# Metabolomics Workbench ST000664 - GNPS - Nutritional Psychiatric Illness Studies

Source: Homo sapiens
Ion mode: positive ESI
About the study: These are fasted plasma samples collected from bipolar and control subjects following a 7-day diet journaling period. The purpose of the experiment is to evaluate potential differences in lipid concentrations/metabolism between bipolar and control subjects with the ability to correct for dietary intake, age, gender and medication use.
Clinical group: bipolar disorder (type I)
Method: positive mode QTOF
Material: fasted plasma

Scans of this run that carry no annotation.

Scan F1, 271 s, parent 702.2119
peak_mz = [702.206, 667.202, 667.174, 445.115, 429.090, 371.104, 355.070, 341.014, 315.090, 297.088, 281.054, 266.997, 223.063, 207.035];
rel = [100.0, 7.0, 8.1, 40.0, 39.3, 59.1, 90.7, 42.6, 7.8, 14.0, 23.1, 9.6, 20.6, 4.5];

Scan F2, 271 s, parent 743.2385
peak_mz = [743.237, 699.119, 682.925, 536.997, 231.970, 184.075, 59.063];
rel = [100.0, 7.7, 3.8, 1.7, 3.3, 1.0, 19.5];

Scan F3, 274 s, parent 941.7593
peak_mz = [941.762, 924.739, 657.477, 465.344, 407.284, 349.253, 291.215, 233.177, 175.133, 117.090];
rel = [100.0, 33.3, 99.4, 3.7, 2.2, 2.5, 4.8, 6.8, 8.0, 3.2];

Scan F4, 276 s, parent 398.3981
peak_mz = [398.395, 381.368, 339.345, 338.957, 338.340, 322.317, 321.317, 303.299, 254.244, 151.030, 149.135, 135.117, 60.063, 59.062];
rel = [21.2, 4.4, 44.8, 4.1, 100.0, 8.1, 11.2, 4.4, 5.1, 4.0, 3.8, 6.8, 7.7, 35.8];

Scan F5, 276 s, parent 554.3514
peak_mz = [554.344, 436.306, 371.103, 360.325, 355.071, 217.017];
rel = [24.4, 3.2, 3.4, 3.8, 2.9, 100.0];

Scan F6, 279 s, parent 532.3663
peak_mz = [532.370, 195.036, 134.978, 116.968];
rel = [6.8, 100.0, 2.7, 10.5];

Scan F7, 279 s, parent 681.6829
peak_mz = [681.692, 664.454, 623.401, 621.424, 621.348, 621.306, 608.393, 552.322, 496.291, 496.268, 496.254, 495.278, 344.348, 59.064];
rel = [11.5, 100.0, 6.2, 15.1, 5.6, 27.0, 27.6, 16.3, 5.2, 9.2, 8.3, 16.3, 58.0, 11.1];

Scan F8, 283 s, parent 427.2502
peak_mz = [427.252, 410.416, 410.329, 347.153, 345.141, 344.985, 329.142, 261.080, 251.001, 247.063, 194.997, 180.976, 179.000, 164.987];
rel = [100.0, 1.9, 1.5, 1.8, 1.8, 2.7, 3.0, 7.2, 1.1, 15.0, 4.4, 1.5, 24.5, 13.5];

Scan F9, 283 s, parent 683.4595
peak_mz = [666.462, 643.312, 643.280, 624.463, 624.441, 624.407, 623.335, 622.318, 545.272, 523.249, 500.439, 195.040, 195.030, 59.061];
rel = [47.5, 13.3, 26.7, 13.1, 38.0, 29.6, 13.1, 6.6, 30.7, 18.0, 100.0, 11.0, 7.3, 38.7];

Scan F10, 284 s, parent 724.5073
peak_mz = [724.501, 706.389, 683.272, 683.232, 664.387, 664.290, 625.432, 625.320, 546.340, 327.293, 184.072, 119.082, 100.115, 86.095];
rel = [100.0, 1.5, 4.3, 16.5, 0.7, 2.4, 1.4, 0.7, 0.7, 0.8, 16.0, 0.6, 3.1, 0.7];

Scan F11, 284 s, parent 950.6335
peak_mz = [950.635, 915.594, 877.549, 859.541, 821.483, 803.470, 765.425, 747.413, 709.353, 691.340, 621.324, 599.358, 543.291, 259.168];
rel = [100.0, 2.9, 3.0, 5.3, 13.6, 9.1, 17.1, 7.2, 17.4, 7.6, 1.8, 6.1, 5.7, 9.9];

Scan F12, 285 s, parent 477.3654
peak_mz = [477.364, 460.270, 459.401, 436.317, 417.158, 338.987, 271.209, 195.039, 59.084, 59.063];
rel = [100.0, 17.9, 16.6, 1.9, 30.3, 3.4, 3.1, 3.9, 2.1, 55.9];

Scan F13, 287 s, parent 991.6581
peak_mz = [991.666, 952.373, 931.498, 679.336, 621.322, 371.340, 371.312, 371.290, 371.273, 371.237, 59.063];
rel = [100.0, 6.8, 1.7, 4.3, 13.8, 9.6, 4.3, 2.1, 1.1, 1.1, 1.8];

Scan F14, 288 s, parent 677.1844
peak_mz = [617.183, 184.073, 125.002];
rel = [19.7, 100.0, 8.9];

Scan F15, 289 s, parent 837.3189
peak_mz = [837.317, 777.251, 643.289, 217.103, 217.018];
rel = [100.0, 2.4, 96.0, 2.5, 21.9];

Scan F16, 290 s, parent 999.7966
peak_mz = [999.803, 982.851, 982.766, 715.517, 407.305, 349.259, 291.219, 233.174, 175.133, 117.090];
rel = [100.0, 2.0, 26.1, 91.7, 3.7, 3.0, 2.9, 4.7, 5.7, 2.5];

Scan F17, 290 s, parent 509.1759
peak_mz = [453.121, 397.053, 366.783, 297.132, 279.113, 241.065, 223.053, 205.039, 195.062, 175.138, 175.020, 159.075, 147.020, 117.091];
rel = [100.0, 25.6, 3.9, 10.6, 27.5, 19.4, 96.3, 4.4, 10.5, 3.6, 8.1, 8.8, 4.1, 4.1];

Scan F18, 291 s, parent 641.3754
peak_mz = [624.320, 623.317, 568.257, 567.253, 512.191, 511.192, 510.183, 456.131, 455.127, 336.183];
rel = [100.0, 4.6, 15.7, 5.0, 17.1, 10.8, 2.4, 2.7, 3.3, 2.1];

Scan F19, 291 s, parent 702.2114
peak_mz = [702.210, 667.182, 644.289, 643.296, 445.119, 429.088, 371.101, 355.071, 341.020, 297.084, 281.052, 267.000, 223.063, 184.073];
rel = [100.0, 13.2, 17.7, 32.2, 48.4, 40.9, 65.6, 62.4, 29.4, 9.6, 20.9, 12.9, 18.8, 14.3];

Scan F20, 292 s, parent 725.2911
peak_mz = [684.237, 643.290, 184.075];
rel = [9.0, 100.0, 3.1];

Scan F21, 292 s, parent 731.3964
peak_mz = [731.388, 714.541, 669.319, 643.299, 111.092];
rel = [83.5, 3.0, 2.9, 38.5, 100.0];

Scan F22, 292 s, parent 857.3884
peak_mz = [857.381, 797.250, 643.291, 237.083, 195.037, 116.971];
rel = [56.1, 2.1, 4.5, 100.0, 24.7, 3.8];

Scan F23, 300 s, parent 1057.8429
peak_mz = [1057.843, 1040.818, 773.562, 720.420, 622.317, 621.312, 523.386, 465.344, 407.295, 349.259, 291.217, 233.178, 175.131, 117.091];
rel = [100.0, 20.5, 75.5, 2.4, 6.1, 3.6, 2.2, 2.1, 1.5, 2.5, 3.5, 3.8, 4.0, 1.6];

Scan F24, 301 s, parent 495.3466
peak_mz = [434.993, 419.351, 374.999, 217.018, 169.049, 153.054, 125.060];
rel = [2.3, 100.0, 2.8, 3.4, 3.8, 24.2, 10.1];

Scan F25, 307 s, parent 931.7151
peak_mz = [931.715, 914.691, 914.583, 871.471, 871.429, 737.504, 647.436, 535.336, 469.375, 321.240, 277.216, 260.170, 259.167, 177.112];
rel = [100.0, 32.3, 8.6, 12.3, 1.6, 1.5, 68.3, 1.5, 2.6, 1.7, 2.8, 3.0, 5.9, 2.0];

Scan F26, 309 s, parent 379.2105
peak_mz = [318.978, 280.094, 276.972, 258.965, 256.979, 256.967, 232.962, 217.018, 214.976, 214.950, 202.083, 196.933, 195.030, 149.024];
rel = [39.1, 31.4, 20.8, 32.7, 10.0, 20.1, 14.3, 79.4, 36.7, 100.0, 17.8, 48.3, 13.1, 45.9];

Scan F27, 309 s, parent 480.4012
peak_mz = [480.406, 463.399, 463.372, 445.365, 443.960, 427.352, 417.367, 337.351, 307.303, 297.073, 289.294, 286.299, 174.143, 165.089];
rel = [62.5, 6.2, 17.3, 100.0, 6.1, 10.0, 9.2, 5.3, 7.0, 5.5, 5.7, 5.4, 3.8, 3.7];

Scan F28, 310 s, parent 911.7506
peak_mz = [911.746, 894.759, 894.731, 894.700, 675.526, 638.463, 599.432, 581.426, 514.461, 349.259, 291.218, 233.173, 175.132, 117.090];
rel = [77.3, 6.1, 8.2, 13.1, 3.1, 3.2, 100.0, 4.1, 5.8, 5.4, 5.3, 9.3, 8.1, 3.3];

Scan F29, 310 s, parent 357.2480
peak_mz = [357.251, 348.247, 348.232, 340.354, 339.236, 297.014, 284.270, 264.279, 236.245, 222.017, 184.068, 162.946, 136.929, 118.920];
rel = [100.0, 41.4, 9.4, 51.1, 12.4, 8.7, 22.7, 10.9, 25.8, 30.0, 13.7, 49.3, 7.9, 11.0];

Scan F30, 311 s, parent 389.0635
peak_mz = [389.064, 371.054, 195.036, 134.978, 116.968];
rel = [7.9, 22.2, 100.0, 3.5, 30.0];

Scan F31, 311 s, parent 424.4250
peak_mz = [424.428, 407.400, 407.350, 407.341, 407.331, 364.192, 239.149, 195.041, 167.039, 149.025, 133.090, 59.062];
rel = [100.0, 4.2, 2.1, 7.9, 2.1, 2.0, 9.5, 5.1, 2.0, 5.7, 4.8, 85.5];

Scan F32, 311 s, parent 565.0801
peak_mz = [565.086, 371.054, 353.042, 329.009, 311.002, 268.950, 195.035, 116.968];
rel = [11.4, 100.0, 2.2, 12.0, 3.9, 3.6, 24.6, 3.6];

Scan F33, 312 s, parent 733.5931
peak_mz = [733.594, 675.543, 184.073];
rel = [14.5, 100.0, 28.9];

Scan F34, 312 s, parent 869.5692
peak_mz = [869.572, 675.543, 184.073];
rel = [18.8, 100.0, 21.0];

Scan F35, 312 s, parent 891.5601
peak_mz = [831.500, 697.524, 638.453, 514.464, 271.317, 270.314];
rel = [4.8, 100.0, 16.5, 6.3, 3.0, 4.6];

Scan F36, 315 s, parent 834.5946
peak_mz = [834.588, 816.579, 774.517, 654.527, 510.488, 492.475, 474.467, 462.466, 264.269, 254.249, 236.237];
rel = [100.0, 97.4, 9.5, 5.2, 12.9, 84.8, 11.2, 3.1, 9.8, 2.1, 17.3];

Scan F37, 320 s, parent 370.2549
peak_mz = [370.259, 361.255, 335.259, 262.251, 240.022, 222.017, 207.146, 180.958, 162.948, 136.929, 118.923, 86.098, 79.065, 59.062];
rel = [100.0, 31.1, 2.9, 25.0, 4.1, 5.1, 3.1, 2.9, 38.8, 6.2, 9.6, 3.5, 1.9, 2.5];

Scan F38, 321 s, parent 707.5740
peak_mz = [707.570, 648.549, 648.515, 648.485, 524.543, 524.505, 500.498, 494.509, 186.076, 184.068];
rel = [100.0, 1.1, 5.8, 19.2, 0.7, 17.5, 1.6, 4.3, 0.6, 0.9];

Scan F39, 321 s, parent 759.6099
peak_mz = [759.602, 701.559, 184.074];
rel = [15.6, 100.0, 32.5];

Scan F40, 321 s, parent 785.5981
peak_mz = [783.103, 768.546, 767.565, 727.504, 726.503, 725.544, 723.585, 723.530, 666.499, 666.471, 429.385, 308.306, 195.043, 184.072];
rel = [30.9, 26.3, 17.5, 17.0, 17.0, 100.0, 38.2, 12.8, 18.3, 12.2, 9.8, 13.9, 13.2, 76.7];

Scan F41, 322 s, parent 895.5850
peak_mz = [895.586, 701.559, 184.074];
rel = [18.2, 100.0, 20.2];

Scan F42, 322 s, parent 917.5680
peak_mz = [917.568, 723.538, 664.465, 540.472];
rel = [10.6, 100.0, 15.4, 5.7];

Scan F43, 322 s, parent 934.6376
peak_mz = [934.640, 805.483, 749.425, 731.415, 693.363, 675.350, 637.299, 619.289, 583.361, 581.237, 563.227, 527.300, 471.238, 415.176];
rel = [100.0, 10.0, 30.0, 12.1, 18.7, 7.6, 12.8, 4.9, 3.4, 9.3, 4.1, 15.0, 9.2, 7.3];

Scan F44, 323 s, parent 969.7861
peak_mz = [969.793, 952.770, 952.727, 933.541, 657.478, 655.381, 407.300, 349.253, 291.218, 233.176, 175.134, 117.091];
rel = [100.0, 20.6, 5.3, 2.5, 93.1, 2.8, 3.7, 2.1, 3.7, 5.9, 7.5, 3.5];

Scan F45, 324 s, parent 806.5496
peak_mz = [806.553, 760.552, 748.546, 724.544, 706.471, 693.459, 665.479, 661.468, 660.464, 650.444, 606.417, 550.349, 537.345, 184.073];
rel = [100.0, 2.8, 1.4, 6.2, 2.4, 2.3, 1.7, 34.8, 2.2, 1.3, 1.5, 2.7, 1.3, 22.4];

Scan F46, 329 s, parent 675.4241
peak_mz = [675.422, 184.074];
rel = [100.0, 15.7];

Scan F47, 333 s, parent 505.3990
peak_mz = [505.392, 447.401, 445.372, 445.359, 195.036, 59.989, 59.062];
rel = [80.8, 5.9, 10.2, 8.8, 14.5, 2.1, 100.0];

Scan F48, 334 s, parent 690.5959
peak_mz = [688.349, 672.547, 185.076, 184.073, 125.000];
rel = [2.4, 3.2, 19.5, 100.0, 3.0];

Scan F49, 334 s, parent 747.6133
peak_mz = [689.557, 184.073];
rel = [100.0, 31.4];

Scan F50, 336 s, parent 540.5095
peak_mz = [540.516, 523.434, 523.411, 396.049, 346.338, 328.254, 327.240, 327.203, 223.068, 195.035, 177.115, 133.093, 89.065, 59.062];
rel = [100.0, 22.9, 6.0, 3.6, 14.6, 3.3, 3.3, 44.3, 7.2, 23.0, 11.7, 3.7, 5.3, 23.9];

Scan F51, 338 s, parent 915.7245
peak_mz = [915.731, 855.535, 853.488, 853.454, 830.563, 830.523, 754.531, 752.539, 721.570, 711.569, 591.222, 469.369, 469.331, 184.076];
rel = [20.7, 4.2, 4.2, 7.5, 3.3, 7.4, 3.9, 3.9, 13.2, 4.3, 6.0, 29.3, 100.0, 9.2];

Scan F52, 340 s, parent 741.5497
peak_mz = [741.550, 739.177, 731.589, 731.544, 730.533, 723.566, 693.459, 682.475, 600.518, 569.459, 558.485, 547.469, 450.304, 184.073];
rel = [100.0, 1.1, 0.9, 1.5, 22.0, 1.1, 3.2, 25.1, 0.9, 1.8, 16.0, 1.6, 0.8, 6.3];

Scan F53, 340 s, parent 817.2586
peak_mz = [817.262, 759.587, 759.531, 758.568, 753.532, 752.545, 739.533, 730.542, 713.050, 605.034, 371.056, 195.037, 184.072, 59.062];
rel = [100.0, 4.3, 6.4, 9.2, 3.6, 3.0, 1.8, 38.4, 1.7, 5.2, 4.4, 2.4, 7.8, 7.3];

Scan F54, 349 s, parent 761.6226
peak_mz = [703.572, 184.073];
rel = [100.0, 37.6];

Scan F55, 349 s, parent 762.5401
peak_mz = [762.548, 704.574, 703.573, 621.489, 577.530, 573.487, 185.080, 184.073];
rel = [29.6, 100.0, 9.7, 12.0, 2.5, 2.6, 3.8, 28.1];

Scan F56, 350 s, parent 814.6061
peak_mz = [814.606, 756.552, 184.074];
rel = [15.7, 100.0, 14.6];

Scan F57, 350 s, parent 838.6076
peak_mz = [838.605, 780.551, 184.073];
rel = [14.6, 100.0, 13.0];

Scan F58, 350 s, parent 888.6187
peak_mz = [888.624, 830.566, 184.074];
rel = [16.1, 100.0, 10.3];

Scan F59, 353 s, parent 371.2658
peak_mz = [371.265, 362.263, 266.143, 264.266, 222.028, 222.009, 195.032, 184.070, 180.955, 162.945, 136.936, 118.920, 116.969, 86.098];
rel = [100.0, 60.2, 7.2, 40.9, 6.6, 9.5, 13.7, 12.0, 6.7, 65.0, 11.6, 8.4, 7.1, 6.1];

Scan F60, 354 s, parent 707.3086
peak_mz = [704.584, 703.565, 688.550, 650.509, 188.080, 187.078, 186.077, 185.077, 184.074];
rel = [7.0, 10.7, 4.9, 5.1, 4.1, 13.5, 53.1, 51.1, 100.0];

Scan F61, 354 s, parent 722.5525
peak_mz = [722.546, 693.508, 693.014, 682.445, 652.436, 638.421, 521.498, 520.510, 503.513, 502.498, 462.799, 280.263, 264.268, 184.075];
rel = [100.0, 2.1, 8.6, 4.1, 1.3, 1.3, 0.9, 10.1, 1.1, 9.1, 2.8, 2.0, 0.9, 1.6];

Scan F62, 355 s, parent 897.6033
peak_mz = [897.599, 703.572, 184.073];
rel = [18.4, 100.0, 20.2];

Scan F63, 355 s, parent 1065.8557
peak_mz = [1065.845, 726.547, 725.554, 704.574, 703.570, 666.481, 542.505, 542.477, 184.072];
rel = [26.1, 3.0, 63.6, 3.8, 100.0, 14.5, 2.0, 2.9, 14.2];

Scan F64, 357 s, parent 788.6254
peak_mz = [788.626, 770.618, 730.540, 728.540, 647.503, 603.535, 599.503, 502.326, 184.073];
rel = [100.0, 1.1, 4.8, 0.7, 9.8, 9.1, 0.6, 0.5, 23.8];

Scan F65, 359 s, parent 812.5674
peak_mz = [627.534, 341.304];
rel = [100.0, 11.1];

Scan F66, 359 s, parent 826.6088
peak_mz = [768.552, 627.537, 184.073];
rel = [100.0, 2.4, 16.0];

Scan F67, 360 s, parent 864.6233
peak_mz = [864.617, 806.568, 184.073];
rel = [19.8, 100.0, 11.5];

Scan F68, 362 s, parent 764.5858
peak_mz = [706.537, 623.503, 337.274, 184.074];
rel = [100.0, 53.5, 4.7, 27.2];

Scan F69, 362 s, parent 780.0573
peak_mz = [778.557, 756.579, 720.460, 719.462, 596.468, 184.074, 125.000];
rel = [2.8, 2.9, 8.3, 2.8, 8.5, 100.0, 2.7];

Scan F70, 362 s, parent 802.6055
peak_mz = [744.554, 743.466, 619.471, 184.074];
rel = [100.0, 6.8, 6.6, 16.1];

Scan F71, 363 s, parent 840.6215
peak_mz = [840.620, 782.569, 184.074];
rel = [18.4, 100.0, 13.1];

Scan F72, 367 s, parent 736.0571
peak_mz = [736.057, 733.176, 732.559, 706.510, 676.524, 549.472, 546.533, 528.508, 522.510, 187.083, 186.079, 185.075, 184.073, 125.000];
rel = [77.6, 4.9, 39.3, 8.3, 7.5, 7.6, 5.9, 4.7, 4.4, 5.1, 33.0, 29.7, 100.0, 9.0];

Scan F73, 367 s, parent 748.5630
peak_mz = [748.563, 739.587, 719.028, 708.453, 705.434, 690.522, 547.535, 546.522, 528.509, 475.808, 308.302, 186.082, 185.086, 184.072];
rel = [100.0, 1.5, 7.2, 3.0, 1.1, 3.5, 2.9, 9.0, 5.2, 1.5, 1.2, 2.1, 2.3, 6.9];

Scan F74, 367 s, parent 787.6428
peak_mz = [729.583, 727.570, 668.488, 646.493, 184.072];
rel = [100.0, 28.5, 5.2, 2.9, 36.1];

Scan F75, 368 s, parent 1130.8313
peak_mz = [1130.826, 829.534, 829.516, 828.532, 806.556, 806.530, 804.545, 751.569, 732.538, 728.603, 728.572, 727.568, 725.564, 668.492];
rel = [100.0, 11.4, 23.2, 15.0, 9.9, 10.8, 24.7, 11.7, 22.7, 12.8, 21.8, 49.5, 11.5, 16.6];

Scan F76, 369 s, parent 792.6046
peak_mz = [734.557, 733.558, 733.483, 609.495, 609.469, 603.535, 370.352, 185.077, 184.073];
rel = [100.0, 13.1, 3.3, 3.0, 2.1, 7.7, 3.8, 3.1, 15.3];

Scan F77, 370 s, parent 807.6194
peak_mz = [804.985, 624.504, 497.343, 496.339, 185.076, 184.963, 184.849, 184.073, 125.000, 86.098];
rel = [19.2, 2.5, 3.0, 2.9, 36.5, 6.3, 2.1, 100.0, 9.2, 3.6];

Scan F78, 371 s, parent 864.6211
peak_mz = [864.619, 806.565, 184.074];
rel = [12.6, 100.0, 11.6];

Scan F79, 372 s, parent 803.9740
peak_mz = [784.575, 783.569, 782.566, 745.473, 621.484, 599.500, 185.077, 184.073];
rel = [29.0, 100.0, 92.2, 20.9, 16.6, 2.4, 7.6, 76.6];

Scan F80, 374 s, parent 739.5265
peak_mz = [737.203, 680.498, 598.495, 556.505, 59.063];
rel = [2.5, 100.0, 4.6, 54.9, 2.0];

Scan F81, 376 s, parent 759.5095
peak_mz = [757.138, 576.504, 503.332, 497.341, 496.339, 185.075, 184.962, 184.852, 184.073, 166.063, 125.000, 86.098];
rel = [21.2, 3.9, 2.8, 6.1, 3.7, 37.0, 7.1, 9.3, 100.0, 2.4, 11.7, 5.0];

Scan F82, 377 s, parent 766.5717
peak_mz = [766.568, 758.568, 625.509, 581.539, 184.073];
rel = [70.7, 100.0, 19.4, 6.8, 32.7];

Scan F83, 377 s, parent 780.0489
peak_mz = [760.575, 759.572, 758.566, 721.477, 597.482, 185.076, 184.073];
rel = [48.2, 100.0, 65.5, 11.1, 9.4, 5.7, 46.3];

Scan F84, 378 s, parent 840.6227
peak_mz = [840.616, 782.568, 184.073];
rel = [15.0, 100.0, 11.9];

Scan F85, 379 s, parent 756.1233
peak_mz = [185.075, 184.074];
rel = [5.8, 100.0];

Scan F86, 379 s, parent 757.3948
peak_mz = [755.078, 186.078, 185.074, 184.072, 124.998];
rel = [2.6, 6.5, 11.4, 100.0, 2.8];

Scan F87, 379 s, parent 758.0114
peak_mz = [756.141, 575.499, 502.329, 496.341, 478.329, 185.169, 185.068, 184.963, 184.850, 184.073, 166.062, 125.000, 86.098];
rel = [17.0, 3.7, 3.5, 7.7, 2.3, 4.3, 4.6, 8.2, 5.0, 100.0, 2.3, 10.6, 4.3];

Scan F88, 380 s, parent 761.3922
peak_mz = [759.138, 187.081, 186.077, 185.076, 184.073, 125.000];
rel = [6.0, 4.8, 33.9, 47.2, 100.0, 3.1];

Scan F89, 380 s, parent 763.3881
peak_mz = [761.602, 761.554, 761.117, 759.568, 188.086, 187.078, 186.075, 185.076, 184.073, 124.997];
rel = [4.9, 11.2, 4.5, 4.5, 8.5, 23.3, 56.1, 48.1, 100.0, 4.5];

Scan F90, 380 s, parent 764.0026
peak_mz = [623.500, 579.531, 184.071];
rel = [100.0, 51.5, 3.2];

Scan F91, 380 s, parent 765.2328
peak_mz = [624.504, 623.503, 580.534, 579.529];
rel = [100.0, 17.4, 54.0, 19.3];
